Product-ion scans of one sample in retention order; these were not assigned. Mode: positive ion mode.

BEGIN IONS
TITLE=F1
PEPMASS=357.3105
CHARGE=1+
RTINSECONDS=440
115.0486 4
168.1534 6
170.0740 3
172.0432 28
212.2025 12
239.2243 4
245.1307 7
276.1734 18
277.2228 3
291.2213 3
292.1543 6
294.1909 100
312.1891 91
321.3305 2
339.3600 25
340.2718 3
END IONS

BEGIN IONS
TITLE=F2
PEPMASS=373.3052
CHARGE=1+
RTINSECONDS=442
172.1002 7
180.0833 5
187.1487 8
193.0969 48
197.9943 7
202.0234 10
210.0733 100
224.2063 14
247.2340 5
256.9816 9
275.2132 5
292.3028 13
293.2502 6
310.1848 89
328.1969 67
335.3299 5
337.3416 6
355.2457 37
END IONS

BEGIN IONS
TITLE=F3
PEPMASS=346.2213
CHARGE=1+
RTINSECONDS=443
113.0490 6
143.9886 1
172.1842 1
177.0166 1
200.0853 31
214.2386 1
230.2207 1
246.1675 1
264.1596 9
272.3404 1
274.1143 1
288.0157 2
293.2466 1
301.1215 6
327.1947 2
328.1696 5
329.1218 4
346.2229 100
END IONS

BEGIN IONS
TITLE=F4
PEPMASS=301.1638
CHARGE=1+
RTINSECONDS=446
108.8730 44
139.9429 43
184.8879 58
206.0736 83
211.0754 47
240.2323 100
255.1742 57
283.1704 57
284.0925 45
296.2537 49
END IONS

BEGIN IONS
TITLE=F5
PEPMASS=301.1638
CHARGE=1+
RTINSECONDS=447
173.0628 34
184.9457 9
190.9886 28
215.0658 21
217.2491 37
218.1779 23
239.2731 13
240.1750 8
241.1611 45
241.9534 12
242.7355 10
245.0846 20
253.2753 10
255.2594 39
256.1381 16
273.2746 40
274.9294 16
283.0764 100
END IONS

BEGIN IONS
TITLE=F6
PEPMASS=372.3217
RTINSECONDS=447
92.0962 10
111.0433 20
129.0554 26
129.8265 10
143.0817 9
152.1508 11
196.0389 13
259.0708 12
334.2349 100
336.2497 14
END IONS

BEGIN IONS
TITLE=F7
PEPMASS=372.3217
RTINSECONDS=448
129.0458 11
147.0437 12
148.0920 8
241.2473 9
242.1227 21
259.2081 11
260.2049 32
309.1633 43
310.2065 7
312.2069 12
314.2551 17
327.1349 100
334.2859 70
336.1901 20
344.2501 10
354.2346 41
355.1771 34
356.1347 34
END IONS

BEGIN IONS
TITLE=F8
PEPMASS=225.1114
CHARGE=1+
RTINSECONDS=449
69.0899 5
93.0688 4
95.0409 6
109.0668 16
123.0901 7
133.0727 12
137.0840 5
141.0521 6
152.9989 100
166.1254 7
169.0612 4
179.1707 12
180.1244 6
189.1729 17
197.1546 5
207.0918 55
208.0969 37
208.7784 3
END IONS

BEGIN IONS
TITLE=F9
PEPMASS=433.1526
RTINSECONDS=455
186.9875 2
208.9219 5
210.9018 4
215.1253 9
222.9936 9
227.0186 3
244.9213 13
261.0495 5
279.0336 30
318.8921 7
320.9092 90
322.8468 48
335.2163 9
377.0558 100
397.1409 3
415.2084 10
416.2883 9
433.1557 21
END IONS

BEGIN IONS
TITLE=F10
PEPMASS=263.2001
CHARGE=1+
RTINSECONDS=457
107.0856 7
119.0855 6
121.1012 10
133.1012 7
135.1169 12
147.1168 8
149.1324 11
161.1324 10
163.1480 7
175.1116 6
193.1223 9
203.1794 15
207.1379 11
221.1536 8
227.1793 9
245.1898 16
246.1851 10
263.1964 100
END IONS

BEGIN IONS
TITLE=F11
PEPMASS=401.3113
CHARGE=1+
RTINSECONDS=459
201.0487 13
229.1272 7
257.3072 7
271.2917 10
291.2469 10
301.1341 10
313.2693 7
338.3130 13
341.1624 10
343.0101 7
356.2396 16
357.0362 7
365.2128 28
369.3364 9
374.2946 6
383.2773 100
384.2094 11
401.3067 22
END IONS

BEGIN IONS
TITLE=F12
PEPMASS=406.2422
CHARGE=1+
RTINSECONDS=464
182.1598 5
187.2042 7
199.1226 6
219.1325 8
225.1208 6
264.9063 5
276.2006 39
322.2624 15
323.1692 53
343.2882 85
346.1000 5
349.1416 7
360.4258 5
361.2524 100
370.3297 11
388.2113 67
389.1952 90
397.3969 10
END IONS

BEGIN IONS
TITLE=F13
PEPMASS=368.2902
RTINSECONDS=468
134.8715 9
166.0847 23
180.0988 28
194.1144 19
244.9302 11
252.1217 17
256.8337 9
260.1480 8
292.2327 10
315.6562 10
327.0766 19
332.2187 100
350.1049 11
350.2343 18
368.2957 14
END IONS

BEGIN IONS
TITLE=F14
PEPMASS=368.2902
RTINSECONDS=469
166.0719 13
180.1986 21
186.1401 13
196.0928 19
234.0723 12
240.2233 28
241.1219 13
292.2424 65
305.1593 36
310.3204 63
322.2756 12
323.2559 67
332.2212 82
333.1869 23
334.2469 15
336.3048 11
350.1659 100
351.1942 98
END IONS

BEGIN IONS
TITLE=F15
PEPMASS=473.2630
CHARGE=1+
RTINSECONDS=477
146.1088 10
249.2070 9
347.2000 12
361.3465 9
365.2361 18
392.7668 10
411.2187 11
415.2772 21
417.0816 16
428.2441 46
428.9425 7
437.1951 22
438.2919 29
441.2451 9
451.7663 12
454.3966 29
455.3639 100
456.3542 30
END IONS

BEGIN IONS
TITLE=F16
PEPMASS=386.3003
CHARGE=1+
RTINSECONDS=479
143.9692 4
199.9463 5
231.0121 8
244.2588 4
247.0742 4
276.1678 13
292.1517 4
311.3255 6
323.2221 100
326.3102 9
328.2647 24
333.3272 5
341.1263 47
342.1357 6
350.1649 12
354.2758 4
368.3020 44
369.2185 24
END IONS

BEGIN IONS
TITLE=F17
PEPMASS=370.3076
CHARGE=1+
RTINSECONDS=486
128.9531 2
194.1149 5
206.1137 3
208.1311 7
220.1297 8
234.1467 3
316.2258 4
324.8739 3
328.0811 11
334.2349 100
END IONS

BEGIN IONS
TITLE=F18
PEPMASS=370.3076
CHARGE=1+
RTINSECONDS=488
149.1545 4
194.1002 3
208.0990 3
222.1342 4
234.1289 3
282.0085 4
294.2794 14
307.1358 6
310.1127 7
317.2441 3
325.2888 25
327.1480 8
328.0994 10
334.1657 100
335.0368 9
338.1821 4
352.1153 17
353.1928 12
END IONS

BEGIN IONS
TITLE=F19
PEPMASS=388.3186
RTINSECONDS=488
109.1011 5
121.1009 4
128.9534 5
161.1308 3
163.0751 7
175.0166 4
211.2050 5
243.2104 12
261.2209 26
276.0706 3
277.2158 4
278.2486 21
279.2311 20
296.2569 10
331.1293 25
332.1335 100
352.2461 29
388.3221 29
END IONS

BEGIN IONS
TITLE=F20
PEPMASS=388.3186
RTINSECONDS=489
163.0386 4
278.1921 65
294.3048 7
295.2504 3
296.1688 55
325.2611 8
331.1121 6
332.0889 43
341.4183 3
343.1767 100
352.2665 7
370.2560 9
371.1912 8
388.3213 3
END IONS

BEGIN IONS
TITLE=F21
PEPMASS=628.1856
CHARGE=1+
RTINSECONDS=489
163.0147 2
422.9998 10
461.1488 8
499.0321 2
525.0839 3
555.0934 29
581.1464 8
611.1566 100
END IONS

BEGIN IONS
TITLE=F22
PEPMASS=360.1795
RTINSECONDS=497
149.0672 8
210.1289 2
211.1171 5
272.1366 2
277.1733 4
278.2116 6
283.1619 2
295.2355 2
297.3284 5
300.3553 8
314.1960 22
315.0932 100
315.7600 2
324.3706 6
328.2874 15
341.1822 3
342.1629 28
343.2974 17
END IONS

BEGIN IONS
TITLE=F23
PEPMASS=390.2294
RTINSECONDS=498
183.9976 29
219.9647 78
232.9971 7
237.1169 100
278.2320 7
293.1116 46
298.2198 7
327.2745 6
329.9418 5
334.1158 16
342.1883 6
345.1591 27
352.1719 7
354.3021 6
359.1529 26
362.1678 5
372.1267 29
373.2026 39
END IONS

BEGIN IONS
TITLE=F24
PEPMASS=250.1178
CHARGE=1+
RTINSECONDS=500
81.0863 28
169.9538 100
180.1989 2
203.0367 2
208.0976 16
222.0764 3
232.1714 10
233.1906 15
END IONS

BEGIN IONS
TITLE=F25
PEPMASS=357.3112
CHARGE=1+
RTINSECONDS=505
165.1046 7
172.1322 37
182.1655 42
196.1396 74
200.1527 29
210.1634 8
214.0536 29
214.8506 6
245.0281 25
257.2271 8
275.2837 9
285.1693 100
292.2638 29
294.2554 36
297.1451 6
312.2294 76
339.2432 82
340.1665 14
END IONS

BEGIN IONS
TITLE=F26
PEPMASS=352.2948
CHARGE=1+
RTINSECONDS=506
106.8502 10
121.0878 21
128.9536 26
130.0856 15
165.1114 14
180.1001 20
187.9162 10
194.1150 86
208.1296 15
222.1097 100
224.1254 35
234.0867 13
238.1404 21
270.2421 28
282.1593 42
316.1645 26
334.1760 93
334.2294 13
END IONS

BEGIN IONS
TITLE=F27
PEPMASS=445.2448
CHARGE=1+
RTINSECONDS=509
220.1600 6
236.0862 10
238.1693 8
287.2607 8
303.1761 9
306.2568 5
360.1879 23
385.2945 7
387.2820 31
400.1697 19
401.2526 9
410.2856 10
413.3541 14
414.0993 6
427.2367 77
428.2353 64
429.2031 100
429.9902 7
END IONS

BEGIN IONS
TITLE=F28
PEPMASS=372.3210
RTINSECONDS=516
224.1472 12
227.2336 9
233.0352 13
242.2028 25
256.0706 10
259.1542 28
260.2110 70
283.3008 8
326.1999 14
327.1303 68
330.0638 22
334.2934 64
335.0444 17
336.2659 100
337.1732 9
354.2440 41
355.1720 43
356.1270 64
END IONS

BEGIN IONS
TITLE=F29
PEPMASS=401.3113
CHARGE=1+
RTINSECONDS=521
147.0672 8
175.1202 7
201.0428 10
233.1696 13
234.1178 7
253.1918 8
296.2489 14
301.1475 22
316.2374 7
325.3120 7
329.1493 9
341.2194 21
342.9141 7
356.2435 29
357.1252 7
365.2784 44
383.2023 100
384.0317 24
END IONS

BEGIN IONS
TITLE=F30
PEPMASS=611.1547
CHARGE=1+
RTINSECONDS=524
355.0171 10
356.0483 18
499.0612 4
555.0669 100
END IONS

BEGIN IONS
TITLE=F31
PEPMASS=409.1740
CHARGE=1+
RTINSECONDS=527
197.0690 3
225.1283 3
235.0416 5
265.9001 3
289.2711 3
294.2520 3
339.2304 5
353.0865 5
356.3126 5
364.3716 3
364.9829 3
373.2816 5
374.2621 12
377.1055 3
390.1749 23
391.2312 100
392.3405 19
400.1206 3
END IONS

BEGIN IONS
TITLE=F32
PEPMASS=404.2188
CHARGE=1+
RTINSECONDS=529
140.0326 5
170.0602 3
182.1128 3
199.1972 14
201.1744 9
206.0998 5
221.1335 2
265.1797 2
277.3366 2
321.1193 70
359.2546 5
385.4615 4
386.2966 15
387.2156 100
395.3096 7
END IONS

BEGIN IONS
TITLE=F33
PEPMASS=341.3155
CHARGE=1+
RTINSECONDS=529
95.0855 8
106.8508 3
109.1018 3
123.1166 3
128.9532 14
154.8814 2
170.0957 3
179.0610 6
181.2226 2
206.0728 26
207.0776 3
209.2111 2
258.0443 100
259.0475 4
285.2793 3
287.1293 6
323.1069 16
324.9868 9
END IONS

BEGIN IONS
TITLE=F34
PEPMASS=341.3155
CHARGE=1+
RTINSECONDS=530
84.1125 10
123.1011 11
179.0341 12
205.9569 13
209.0069 25
212.2335 10
235.2161 11
249.0247 10
258.0817 69
270.2354 14
283.2219 13
285.2809 19
299.0580 33
305.1440 12
307.3084 12
323.1603 100
324.0635 28
325.9916 10
END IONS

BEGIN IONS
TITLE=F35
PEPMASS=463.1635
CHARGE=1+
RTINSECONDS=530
147.1166 4
170.1175 2
177.0308 2
239.0470 2
275.0077 35
351.0388 36
407.1013 100
463.1652 33
END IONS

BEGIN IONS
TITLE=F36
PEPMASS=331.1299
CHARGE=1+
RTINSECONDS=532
83.0490 7
101.0538 3
174.9875 66
181.0435 3
227.0831 10
231.0521 48
275.0232 100
301.1472 4
313.1533 3
END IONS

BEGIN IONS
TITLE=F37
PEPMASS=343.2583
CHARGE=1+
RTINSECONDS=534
153.0872 9
172.1450 13
186.1555 100
212.1797 9
239.1418 9
240.1830 8
243.0685 10
260.1661 29
271.1138 9
277.1811 12
278.2387 8
290.3486 10
294.3286 67
295.2423 17
299.0560 37
314.2658 8
315.8310 12
325.2563 91
END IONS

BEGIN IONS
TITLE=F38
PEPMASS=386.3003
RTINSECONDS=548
242.1053 7
259.1858 5
276.1718 57
292.3387 7
294.2218 10
301.1619 7
305.2525 6
306.1696 11
323.2263 32
328.2860 16
331.0502 87
340.3174 6
341.2497 100
341.9514 6
350.2988 10
351.1158 6
368.2880 41
369.2178 12
END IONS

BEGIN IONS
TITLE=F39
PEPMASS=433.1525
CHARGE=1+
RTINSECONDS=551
187.1268 2
215.1165 8
222.9785 7
244.8944 10
279.0191 22
320.9235 38
322.8757 11
335.0962 11
377.0491 71
387.1653 15
388.1708 100
397.2969 4
415.2502 5
416.2778 2
433.1530 22
END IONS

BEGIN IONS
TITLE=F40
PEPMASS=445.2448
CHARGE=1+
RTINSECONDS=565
173.2263 6
177.0203 5
216.1460 6
233.1455 8
269.2042 6
316.2520 4
341.0484 24
360.2779 65
364.0555 8
387.2377 3
389.2354 11
399.3524 5
403.1476 4
409.3598 6
410.3523 7
427.2514 23
428.1430 25
429.1679 100
END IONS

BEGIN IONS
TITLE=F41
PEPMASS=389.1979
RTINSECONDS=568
175.0153 9
176.0188 7
177.0196 8
231.0784 3
232.0814 4
233.0836 5
276.0708 5
277.0733 9
331.1298 2
332.1335 28
333.1355 100
389.1971 12
END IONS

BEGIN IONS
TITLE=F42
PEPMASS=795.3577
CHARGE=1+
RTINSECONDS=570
409.1690 100
450.2633 11
455.3426 10
511.3315 17
528.0901 16
547.3574 9
564.5040 10
612.6405 9
623.3439 11
652.5131 9
654.2643 12
697.5347 33
723.5148 9
737.5260 9
749.9032 13
753.4034 13
777.3060 45
778.5018 20
END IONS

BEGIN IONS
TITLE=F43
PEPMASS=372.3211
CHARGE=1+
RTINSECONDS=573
129.0354 20
148.0374 9
213.1125 7
241.2284 26
242.1917 18
259.2041 34
260.1073 93
269.2388 8
295.1158 8
296.2127 9
309.3224 23
314.1542 20
327.2637 100
330.2149 10
336.2713 87
354.2831 57
355.2119 31
356.0577 42
END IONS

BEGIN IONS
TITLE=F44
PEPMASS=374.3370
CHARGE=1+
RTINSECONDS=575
156.1098 10
164.1086 7
165.9415 7
204.9897 7
248.0994 12
255.2337 12
275.1224 22
276.1570 100
293.2547 67
294.1962 8
311.2485 12
316.2746 10
317.2897 10
329.2094 10
336.2203 32
338.3149 6
356.3268 34
357.2650 42
END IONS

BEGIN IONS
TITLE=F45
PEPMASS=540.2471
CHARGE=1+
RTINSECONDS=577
108.0438 2
179.0459 4
181.0264 3
201.1013 5
209.0596 2
261.1146 5
262.1175 4
283.1093 4
313.1192 12
369.1815 35
439.1271 57
495.1901 100
END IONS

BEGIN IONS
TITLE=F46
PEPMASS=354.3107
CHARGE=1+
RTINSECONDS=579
103.0343 100
175.0340 85
337.2048 37
END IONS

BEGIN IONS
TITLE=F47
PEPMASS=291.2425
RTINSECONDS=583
149.1180 7
151.0450 7
175.1016 9
191.1891 7
192.1973 10
206.0208 16
208.1197 16
217.1882 9
223.1742 9
228.2078 6
229.2488 7
231.1336 7
235.1388 11
243.2784 12
255.1384 8
256.2209 11
273.2895 80
274.1445 100
END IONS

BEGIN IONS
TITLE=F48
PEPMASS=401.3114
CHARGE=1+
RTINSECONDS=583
124.0840 19
128.9547 27
131.9737 20
175.1109 23
177.1316 22
200.0780 27
201.0783 32
206.0728 37
233.0834 100
272.7594 21
365.3220 36
383.3284 86
384.1443 73
END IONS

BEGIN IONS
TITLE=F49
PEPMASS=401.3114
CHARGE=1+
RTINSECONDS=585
199.1097 8
233.1205 18
247.1388 11
275.1571 10
299.1847 23
300.2137 30
301.1899 42
318.2956 10
338.2495 10
340.2999 8
341.2938 11
355.3311 14
356.2821 21
357.2645 9
365.3531 7
383.3188 100
384.2239 12
392.8918 8
END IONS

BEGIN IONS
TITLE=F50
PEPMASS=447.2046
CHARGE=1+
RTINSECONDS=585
95.0257 1
165.0310 11
241.0622 4
297.1249 7
315.2309 2
318.2424 2
332.2583 2
335.0804 1
353.1876 53
391.1432 25
412.3212 1
413.3047 5
430.3313 4
447.2057 100
END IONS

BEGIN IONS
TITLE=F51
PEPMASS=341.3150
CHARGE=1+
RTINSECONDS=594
100.1270 3
114.0591 6
182.0403 4
196.0995 7
202.1312 2
252.2563 2
269.1956 3
275.1465 5
278.2030 100
293.1986 31
294.2613 6
323.2741 10
324.2195 12
END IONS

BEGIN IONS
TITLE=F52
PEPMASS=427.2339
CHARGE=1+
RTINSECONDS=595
111.0585 3
128.9321 16
141.1059 2
269.1119 100
287.1606 27
408.2614 2
409.2933 12
410.3033 3
END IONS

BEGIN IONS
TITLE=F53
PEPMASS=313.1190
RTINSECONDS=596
83.0376 50
149.0994 2
157.1696 2
174.9434 27
183.1874 2
205.0980 5
214.7808 3
227.0580 7
231.0835 3
239.0025 2
243.1933 3
253.1575 3
256.9716 100
257.9467 3
267.2798 3
283.1081 3
295.1377 20
296.2405 7
END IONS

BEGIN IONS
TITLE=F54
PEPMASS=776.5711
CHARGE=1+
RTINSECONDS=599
175.1484 7
233.0616 10
291.2283 4
349.2124 4
353.4050 2
483.4922 4
523.5116 2
740.3859 3
758.4935 14
759.5425 100
773.3677 2
END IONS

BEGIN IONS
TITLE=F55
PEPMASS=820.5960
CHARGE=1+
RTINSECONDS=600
175.1051 7
215.0798 5
233.1337 21
291.2026 10
349.2502 8
385.3173 3
401.2624 5
407.4516 6
465.4642 5
483.4852 3
523.2875 6
571.5009 3
611.5034 4
635.6053 6
733.4926 4
802.4550 13
803.5479 100
804.2764 3
END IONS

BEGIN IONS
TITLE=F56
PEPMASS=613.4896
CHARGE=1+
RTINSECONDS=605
261.1147 48
300.2167 25
318.2273 100
319.1565 8
334.2211 6
336.2361 12
355.0723 6
356.0721 11
357.0689 12
358.0685 15
397.3011 5
480.1591 5
502.7533 5
527.2117 36
577.4579 65
578.5984 5
595.4667 23
600.1012 5
END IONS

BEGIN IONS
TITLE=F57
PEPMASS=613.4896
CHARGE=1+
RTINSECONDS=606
261.0263 19
318.2005 5
319.2452 5
355.1039 13
356.1122 15
357.0130 23
358.0939 23
372.0701 4
374.2101 3
435.2293 4
493.3272 3
527.3418 5
568.5896 5
577.4389 98
578.5251 4
580.1190 6
595.4424 100
596.2819 10
END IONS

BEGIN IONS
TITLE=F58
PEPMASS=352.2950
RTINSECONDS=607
94.0263 27
109.0262 8
123.0654 29
124.0729 20
152.0679 100
165.1132 6
166.0837 57
170.0111 9
180.0988 7
184.0259 11
198.0427 9
210.1100 37
224.8730 5
236.1273 6
254.1055 9
267.1500 5
270.2425 6
335.2944 8
END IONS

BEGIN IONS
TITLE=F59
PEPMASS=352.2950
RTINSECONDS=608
124.0739 28
152.1411 20
166.0746 38
180.1143 16
194.0461 20
200.0060 8
207.9923 9
210.1329 100
223.1070 13
236.2246 9
251.1956 14
254.0618 16
266.1768 8
289.0708 21
294.3197 30
333.3383 15
334.4049 25
335.3978 53
END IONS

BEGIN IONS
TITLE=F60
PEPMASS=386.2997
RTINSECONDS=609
129.0365 72
130.9993 77
287.1073 90
323.6860 81
359.1425 70
368.3341 100
378.3185 83
END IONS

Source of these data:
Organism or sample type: Mus musculus
Mass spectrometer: LTQ Orbitrap Velos
Run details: treatment: West Nile virus E218A mutant; extract: MPLEx chloroform/methanol, lipid phase; material: brain cortex; time: 6 days; method: LC-MS/MS lipidomics, positive mode, C18 150 mm; strain: C57BL/6J
Study: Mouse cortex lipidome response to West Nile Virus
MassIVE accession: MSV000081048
